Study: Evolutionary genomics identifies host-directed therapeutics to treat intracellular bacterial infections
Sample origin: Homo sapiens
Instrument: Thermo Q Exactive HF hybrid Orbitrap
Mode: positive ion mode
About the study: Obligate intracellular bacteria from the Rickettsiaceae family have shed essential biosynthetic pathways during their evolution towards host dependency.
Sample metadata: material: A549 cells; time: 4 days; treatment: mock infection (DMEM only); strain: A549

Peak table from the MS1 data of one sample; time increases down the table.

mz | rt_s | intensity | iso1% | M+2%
880.7398 | 639 | 9.8e6 | - | -
939.8203 | 639 | 5.1e6 | - | -
894.7915 | 639 | 4.5e6 | 56 | -
601.5191 | 639 | 2.8e6 | 41 | -
896.7176 | 639 | 1.8e6 | - | -
1451.0672 | 639 | 1.7e6 | 74 | -
438.3790 | 639 | 1.0e6 | - | -
810.7553 | 640 | 3.1e6 | 52 | -
225.2031 | 640 | 2.9e6 | - | -
225.4538 | 640 | 1.8e6 | - | -
874.2951 | 640 | 1.7e6 | - | -
868.7757 | 640 | 1.5e6 | - | -
869.7797 | 640 | 1.4e6 | - | -
930.7606 | 640 | 1.1e6 | - | -
1478.0851 | 640 | 1.6e6 | 70 | -
754.7278 | 640 | 1.3e6 | - | -
1503.0991 | 640 | 1.1e6 | - | -
956.8616 | 641 | 4.9e6 | - | -
369.3515 | 641 | 1.3e6 | - | -
958.8222 | 642 | 5.0e6 | 72 | -
1060.9256 | 642 | 1.0e6 | - | -
1504.1008 | 642 | 9.3e5 | - | -
225.4469 | 642 | 2.1e6 | - | -
900.6961 | 642 | 1.9e6 | - | -
1021.8986 | 642 | 1.9e6 | - | -
981.7884 | 642 | 1.5e6 | - | -
901.2889 | 642 | 1.1e6 | 62 | -
964.8301 | 642 | 4.2e6 | - | -
850.8214 | 642 | 1.5e6 | 51 | -
922.7338 | 642 | 1.1e6 | - | -
1061.9294 | 643 | 1.2e6 | - | -
549.5078 | 643 | 7.9e5 | - | -
509.4931 | 643 | 1.9e6 | - | -
864.8372 | 643 | 1.4e6 | - | -
610.5410 | 643 | 8.2e5 | - | -
955.7736 | 644 | 2.5e6 | 52 | -
992.8523 | 644 | 1.1e6 | - | -
766.5811 | 644 | 9.8e5 | - | -
623.5029 | 644 | 9.7e5 | - | -
873.7731 | 644 | 7.5e5 | - | -
982.7891 | 644 | 7.3e5 | - | -
932.8065 | 644 | 8.4e6 | 80 | -
880.7805 | 644 | 8.2e6 | 67 | -
1003.8513 | 644 | 6.0e6 | - | -
225.1960 | 644 | 3.1e6 | - | -
1034.9107 | 644 | 2.7e6 | 75 | -
536.5118 | 644 | 2.4e6 | - | -
920.8071 | 644 | 1.1e6 | - | -
752.5646 | 644 | 9.3e5 | - | -
891.8581 | 645 | 1.7e6 | - | -
652.6716 | 645 | 9.0e5 | - | -
789.7332 | 645 | 1.1e6 | 60 | -
993.8574 | 645 | 8.8e5 | - | -
1028.8634 | 645 | 3.8e6 | - | -
841.7257 | 645 | 1.4e6 | 60 | -
1013.9210 | 645 | 1.1e6 | - | -
649.5193 | 645 | 9.0e5 | - | -
1002.8474 | 646 | 7.9e6 | - | -
867.7413 | 646 | 3.1e6 | 59 | 19
876.8360 | 646 | 2.7e6 | 61 | 22
638.6560 | 646 | 1.4e6 | - | -
865.8408 | 646 | 7.5e5 | - | -
902.8505 | 646 | 2.2e6 | 58 | -
563.5037 | 646 | 1.0e6 | 50 | -
589.5195 | 646 | 1.0e6 | - | -
535.5086 | 647 | 6.2e6 | - | -
990.8433 | 647 | 2.2e6 | 78 | -
301.7979 | 647 | 2.1e6 | - | -
811.7153 | 647 | 2.0e6 | 52 | -
561.5242 | 647 | 3.8e6 | 41 | -
890.8546 | 647 | 3.4e6 | - | -
965.8342 | 647 | 3.1e6 | - | -
916.8707 | 647 | 2.0e6 | 86 | -
837.7312 | 647 | 1.4e6 | 72 | -
870.7910 | 647 | 9.9e5 | - | -
911.7446 | 647 | 9.5e5 | - | -
866.8000 | 647 | 8.2e5 | - | -
222.1966 | 647 | 7.8e5 | - | -
931.7727 | 648 | 9.4e6 | - | -
984.8371 | 648 | 3.6e6 | 69 | -
893.7557 | 648 | 3.0e6 | 58 | 24
1029.8662 | 648 | 3.0e6 | - | -
231.7000 | 648 | 2.2e6 | 27 | -
921.7299 | 648 | 1.6e6 | - | -
815.7487 | 648 | 9.6e5 | - | -
1022.9110 | 648 | 4.8e6 | - | -
968.8524 | 648 | 1.9e6 | 57 | -
900.9052 | 648 | 1.8e6 | - | -
231.9579 | 648 | 9.3e5 | - | -
906.7554 | 649 | 3.8e6 | - | -
231.7073 | 649 | 1.4e6 | - | -
502.2932 | 649 | 9.0e5 | - | -
778.5895 | 649 | 8.3e5 | - | -
997.8988 | 649 | 9.1e6 | - | -
932.7705 | 649 | 4.3e6 | 39 | -
957.7881 | 649 | 3.8e6 | 55 | -
946.8230 | 649 | 1.2e6 | 72 | -
1037.9300 | 649 | 4.0e6 | - | -
983.8823 | 649 | 2.3e6 | - | -
947.7449 | 649 | 1.1e6 | 91 | -
871.7943 | 649 | 8.1e5 | - | -
1023.9143 | 650 | 3.5e6 | - | -
424.3633 | 650 | 1.0e6 | - | -
844.7752 | 650 | 7.4e5 | - | -
231.9508 | 650 | 1.3e6 | - | -
238.2038 | 650 | 9.4e5 | 34 | -
1038.9331 | 651 | 1.5e6 | - | -
1011.8578 | 651 | 1.1e6 | - | -
865.7613 | 651 | 9.3e5 | - | -
227.4485 | 651 | 8.7e5 | - | -
929.8781 | 651 | 7.5e5 | - | -
966.8877 | 651 | 6.4e6 | 60 | -
1036.9261 | 651 | 4.8e6 | - | -
1024.9202 | 651 | 1.6e6 | 40 | -
938.8560 | 651 | 1.2e6 | - | -
891.7753 | 651 | 9.8e5 | - | -
913.7619 | 652 | 7.6e6 | 66 | 24
992.9016 | 652 | 7.3e6 | 69 | 28
887.7466 | 652 | 5.6e6 | 59 | 21
563.5399 | 652 | 5.3e6 | 44 | -
1018.9178 | 652 | 1.7e6 | 58 | -
949.8344 | 652 | 1.5e6 | - | -
892.7811 | 652 | 1.0e6 | - | -
929.7377 | 652 | 8.8e5 | 66 | -
537.5227 | 652 | 3.9e6 | - | -
538.5265 | 652 | 2.3e6 | - | -
1062.9407 | 652 | 2.2e6 | 84 | 39
609.5244 | 652 | 2.0e6 | - | -
923.8218 | 652 | 1.9e6 | 58 | -
939.7764 | 652 | 1.7e6 | - | -
1054.8770 | 652 | 1.6e6 | 76 | -
227.1975 | 652 | 1.3e6 | - | -
897.8099 | 652 | 1.2e6 | - | -
220.6939 | 652 | 9.3e5 | - | -
983.8027 | 652 | 2.0e6 | 40 | -
919.7719 | 652 | 1.2e6 | - | -
770.6819 | 652 | 1.1e6 | 53 | -
227.2044 | 652 | 8.5e5 | - | -
1012.8583 | 652 | 8.0e5 | - | -
418.2801 | 652 | 7.4e5 | - | -
666.6871 | 653 | 1.2e6 | - | -
589.5560 | 653 | 7.5e5 | - | -
856.7799 | 653 | 6.5e6 | 64 | -
794.7591 | 653 | 1.4e6 | 65 | -
941.8346 | 654 | 1.0e7 | - | -
855.7404 | 654 | 7.1e6 | - | -
1048.9273 | 654 | 2.8e6 | 73 | 35
480.2804 | 654 | 1.0e6 | - | -
821.7798 | 654 | 1.5e6 | - | -
304.1754 | 654 | 1.3e6 | - | -
909.8602 | 655 | 1.8e6 | - | -
923.8742 | 655 | 2.7e6 | - | -
1075.9445 | 655 | 7.9e5 | - | -
894.8496 | 655 | 3.5e6 | 46 | -
820.7757 | 655 | 2.4e6 | - | -
625.5190 | 655 | 1.1e6 | - | -
393.2309 | 655 | 9.0e5 | - | -
551.5032 | 656 | 5.6e6 | 36 | -
893.8275 | 656 | 2.7e6 | - | -
236.7221 | 656 | 1.1e6 | - | -
897.7316 | 656 | 2.4e6 | - | -
850.3313 | 656 | 1.2e6 | - | -
906.8394 | 657 | 1.0e7 | 47 | -
301.7945 | 657 | 6.3e6 | - | -
851.6939 | 657 | 2.1e6 | - | -
850.3527 | 657 | 1.4e6 | 225 | -
341.2436 | 657 | 1.1e6 | - | -
300.1445 | 657 | 1.9e6 | - | -
902.3167 | 657 | 1.4e6 | - | -
871.7177 | 657 | 1.1e6 | - | -
313.1433 | 657 | 9.1e5 | - | -
902.8986 | 658 | 3.9e6 | - | -
937.8902 | 658 | 2.4e6 | - | -
986.8540 | 658 | 1.7e6 | - | -
851.2351 | 658 | 1.4e6 | - | -
880.8143 | 658 | 1.0e7 | 18 | -
944.8478 | 658 | 9.2e6 | 42 | -
604.5376 | 658 | 5.8e6 | - | -
579.5279 | 658 | 2.5e6 | - | -
903.3038 | 658 | 2.0e6 | - | -
228.1049 | 658 | 1.8e6 | - | -
242.1206 | 658 | 1.4e6 | - | -
856.7427 | 658 | 3.7e6 | - | -
878.2784 | 658 | 3.7e6 | 49 | -
875.3073 | 658 | 2.3e6 | - | -
904.3574 | 658 | 1.8e6 | - | -
537.5352 | 658 | 1.8e6 | - | -
896.8098 | 659 | 3.2e6 | 67 | -
898.7342 | 659 | 1.8e6 | - | -
258.0976 | 659 | 1.1e6 | - | -
225.6999 | 659 | 8.0e6 | 19 | -
225.7070 | 659 | 5.7e6 | 23 | -
919.8430 | 659 | 5.6e6 | - | -
225.9506 | 659 | 5.1e6 | - | -
225.9578 | 659 | 3.8e6 | - | -
459.3541 | 659 | 2.0e6 | - | -
1334.3244 | 659 | 1.8e6 | - | -
236.7161 | 659 | 1.1e6 | - | -
575.5030 | 660 | 3.3e6 | - | -
1326.2765 | 660 | 5.7e6 | 105 | 59
605.5483 | 660 | 2.4e6 | 35 | -
846.7924 | 660 | 2.0e6 | 55 | -
1295.2243 | 660 | 1.6e6 | - | -
681.4830 | 660 | 1.4e6 | - | -
675.6778 | 660 | 1.3e6 | - | -
1319.2349 | 661 | 9.1e6 | 73 | 46
908.7723 | 661 | 8.7e6 | 32 | -
960.8393 | 661 | 4.5e6 | 76 | -
923.7473 | 661 | 2.0e6 | 81 | -
1301.2683 | 661 | 1.6e6 | - | -
966.8473 | 661 | 6.3e6 | - | -
668.6344 | 661 | 3.5e6 | 67 | -
694.6495 | 661 | 1.6e6 | - | -
232.4617 | 661 | 1.0e6 | - | -
1293.2190 | 661 | 3.0e6 | 126 | -
1345.2485 | 661 | 1.5e6 | 85 | -
1036.9268 | 661 | 1.1e6 | - | -
313.1433 | 661 | 9.6e5 | - | -
548.5042 | 662 | 3.0e6 | 33 | -
629.5507 | 662 | 1.3e6 | - | -
631.5665 | 662 | 1.3e6 | - | -
301.7866 | 662 | 2.6e6 | - | -
576.5073 | 662 | 1.6e6 | - | -
980.9018 | 662 | 1.5e6 | 89 | -
933.7881 | 663 | 8.5e6 | 45 | -
859.7956 | 663 | 7.0e6 | - | -
838.7843 | 663 | 3.3e6 | 66 | 27
232.4547 | 663 | 1.7e6 | - | -
968.9020 | 663 | 1.5e6 | 76 | -
967.8511 | 663 | 3.7e6 | - | -
232.2038 | 663 | 2.4e6 | 29 | -
993.8657 | 663 | 2.1e6 | - | -
1057.8968 | 663 | 2.0e6 | - | -
601.5191 | 663 | 8.1e5 | - | -
355.2884 | 663 | 7.7e5 | - | -
784.7668 | 664 | 1.6e6 | - | -
922.8232 | 664 | 3.4e6 | 66 | -
232.2110 | 664 | 1.4e6 | - | -
949.7612 | 664 | 1.2e6 | - | -
1056.8944 | 665 | 2.7e6 | - | -
1030.8788 | 665 | 6.1e6 | 71 | -
509.4929 | 665 | 2.6e6 | 46 | -
992.8613 | 665 | 2.3e6 | - | -
986.8545 | 665 | 2.3e6 | 79 | -
866.8526 | 665 | 1.7e6 | 63 | -
928.9413 | 665 | 1.5e6 | - | -
867.8120 | 665 | 1.4e6 | - | -
787.7138 | 665 | 9.7e5 | 52 | -
1013.8730 | 665 | 9.2e5 | - | -
523.4725 | 665 | 8.8e5 | - | -
512.4159 | 665 | 7.9e5 | - | -
782.7596 | 666 | 9.8e6 | 56 | -
792.7525 | 666 | 1.6e6 | 30 | -
873.8101 | 666 | 1.6e6 | - | -
853.8412 | 666 | 1.0e6 | - | -
950.7651 | 666 | 9.8e5 | - | -
814.7334 | 667 | 2.4e6 | - | -
869.7571 | 667 | 1.2e6 | - | -
1082.9099 | 667 | 1.2e6 | - | -
929.9442 | 667 | 8.9e5 | - | -
765.7323 | 667 | 8.4e5 | - | -
535.5086 | 667 | 9.5e6 | - | -
561.5243 | 667 | 7.3e6 | 39 | -
549.4875 | 667 | 3.0e6 | - | -
791.7493 | 667 | 2.7e6 | - | -
892.8697 | 668 | 7.1e6 | 78 | 23
878.8539 | 668 | 6.9e6 | 66 | 26
1038.9420 | 668 | 6.4e6 | 81 | -
872.8064 | 668 | 2.6e6 | - | -
238.7076 | 668 | 1.3e6 | 28 | -
996.8852 | 668 | 1.0e6 | 54 | -
238.9585 | 668 | 9.3e5 | - | -
949.8440 | 668 | 7.9e5 | - | -
537.5234 | 668 | 6.9e6 | 39 | -
839.7468 | 668 | 6.5e6 | 67 | -
959.8036 | 668 | 5.5e6 | - | -
813.7304 | 668 | 3.9e6 | - | -
811.7862 | 668 | 2.3e6 | 18 | -
898.8229 | 668 | 2.3e6 | 69 | -
587.5403 | 668 | 1.2e6 | - | -
1011.9132 | 668 | 1.1e6 | - | -
1083.9129 | 668 | 9.0e5 | - | -
1024.9267 | 668 | 6.4e6 | 81 | -
944.9012 | 668 | 5.9e6 | 63 | -
817.7641 | 668 | 3.5e6 | 70 | 22
895.7726 | 668 | 2.6e6 | 53 | -
939.7779 | 668 | 8.5e5 | - | -
492.4051 | 668 | 7.7e5 | - | -
589.5555 | 669 | 3.8e6 | 45 | -
536.5121 | 669 | 3.7e6 | - | -
931.8896 | 669 | 3.4e6 | 32 | -
843.7805 | 669 | 1.7e6 | 64 | -
975.7759 | 669 | 9.0e5 | - | -
960.8034 | 669 | 2.8e6 | - | -
1018.8790 | 669 | 1.3e6 | 93 | 47
922.7879 | 669 | 1.2e6 | - | -
238.7150 | 669 | 8.2e5 | - | -
930.8853 | 670 | 4.4e6 | - | -
921.8961 | 670 | 8.2e5 | - | -
865.7613 | 671 | 3.7e6 | 63 | 24
921.7882 | 671 | 2.1e6 | - | -
985.8194 | 672 | 3.0e6 | 68 | 23
1077.9627 | 672 | 1.0e6 | - | -
926.8487 | 672 | 7.6e5 | - | -
1064.9573 | 672 | 3.6e6 | 68 | 34
1050.9424 | 672 | 3.1e6 | 69 | -
943.8510 | 673 | 1.0e7 | - | -
1011.8355 | 673 | 1.2e6 | - | -
908.7724 | 673 | 1.0e6 | - | -
1076.9573 | 674 | 1.4e6 | - | -
772.6967 | 674 | 1.6e6 | 55 | -
1090.9724 | 674 | 1.5e6 | 92 | 34
924.8392 | 674 | 1.9e6 | 74 | -
957.9053 | 674 | 1.1e6 | - | -
947.8052 | 674 | 1.0e6 | 75 | -
1012.8360 | 674 | 8.8e5 | 51 | -
941.7933 | 675 | 3.6e6 | 59 | 22
1020.9341 | 675 | 2.8e6 | 86 | 34
915.7777 | 675 | 4.0e6 | 68 | -
994.9212 | 675 | 2.8e6 | 83 | -
891.7772 | 675 | 1.9e6 | 66 | -
988.8706 | 675 | 1.9e6 | 75 | -
565.5555 | 675 | 1.2e6 | - | -
951.8547 | 675 | 1.1e6 | 65 | -
796.7760 | 675 | 8.1e5 | - | -
962.8528 | 676 | 6.2e6 | 69 | -
591.5713 | 676 | 1.3e6 | 50 | -
566.5603 | 676 | 8.4e5 | - | -
778.5896 | 676 | 7.2e5 | - | -
822.7913 | 676 | 4.7e6 | 60 | 17
970.9188 | 676 | 2.2e6 | 84 | -
982.9167 | 676 | 1.3e6 | 62 | -
966.8838 | 676 | 8.5e5 | 68 | -
968.8625 | 677 | 8.5e6 | 69 | -
996.9334 | 677 | 1.7e6 | 77 | -
869.7956 | 678 | 7.5e5 | - | -
848.8074 | 678 | 6.8e6 | 61 | 14
935.8816 | 678 | 3.4e6 | 46 | 19
852.8016 | 679 | 1.0e7 | 58 | 17
301.7871 | 679 | 2.5e6 | - | -
960.8942 | 679 | 8.7e6 | 62 | -
883.7727 | 679 | 6.5e6 | - | -
226.2040 | 679 | 5.3e6 | 21 | -
226.4548 | 679 | 3.4e6 | - | -
921.8634 | 679 | 1.5e6 | - | -
922.8779 | 679 | 1.2e6 | 74 | -
438.3791 | 679 | 1.0e6 | - | -
906.3794 | 679 | 9.8e5 | - | -
899.7461 | 679 | 9.3e5 | - | -
468.3902 | 679 | 8.5e5 | - | -
605.5501 | 680 | 5.6e6 | 40 | -
603.5343 | 680 | 3.2e6 | 47 | -
232.7078 | 680 | 3.1e6 | 29 | -
578.5224 | 680 | 2.2e6 | - | -
232.9586 | 680 | 2.2e6 | - | -
1017.9520 | 680 | 1.9e6 | - | -
905.3176 | 680 | 1.7e6 | 57 | -
579.5347 | 680 | 1.7e6 | 54 | -
879.7201 | 680 | 1.0e6 | - | -
324.2017 | 680 | 7.9e5 | - | -
946.8727 | 680 | 4.3e6 | 57 | -
301.7933 | 680 | 3.9e6 | - | -
226.2112 | 680 | 3.5e6 | 21 | -
631.5657 | 680 | 2.8e6 | 47 | -
995.8801 | 680 | 2.7e6 | - | -
925.7621 | 680 | 2.1e6 | 69 | 27
577.5190 | 681 | 4.3e6 | - | -
226.4620 | 681 | 2.2e6 | - | -
232.9660 | 681 | 1.4e6 | - | -
424.3633 | 681 | 1.1e6 | - | -
903.2685 | 681 | 9.2e5 | - | -
910.7855 | 682 | 6.7e6 | - | -
994.8766 | 682 | 3.6e6 | - | -
904.9172 | 682 | 3.4e6 | - | -
884.7715 | 682 | 3.2e6 | - | -
991.9360 | 682 | 2.7e6 | - | -
232.7152 | 682 | 2.2e6 | - | -
904.9676 | 682 | 1.2e6 | - | -
570.4579 | 682 | 7.8e5 | - | -
951.7778 | 682 | 1.4e6 | 63 | -
931.3686 | 682 | 7.7e5 | - | -
1041.9615 | 683 | 5.6e6 | 41 | -
911.7889 | 683 | 1.9e6 | - | -
1084.9252 | 683 | 1.3e6 | 103 | -
565.5675 | 683 | 1.3e6 | - | -
239.2116 | 683 | 1.1e6 | 29 | -
1026.9420 | 683 | 7.7e6 | 65 | -
874.8240 | 683 | 3.7e6 | - | -
808.7748 | 683 | 1.4e6 | 63 | -
865.7616 | 683 | 1.0e6 | - | -
239.4626 | 683 | 7.6e5 | - | -
824.7294 | 683 | 7.5e5 | - | -
935.8040 | 684 | 9.6e6 | 53 | 16
1020.8931 | 684 | 1.2e6 | 83 | -
1014.8858 | 684 | 1.0e6 | - | -
961.8193 | 684 | 5.0e6 | - | -
1022.9481 | 684 | 1.3e6 | 60 | -
950.8538 | 684 | 1.2e6 | - | -
963.8238 | 684 | 1.0e6 | - | -
918.7962 | 684 | 1.0e6 | - | -
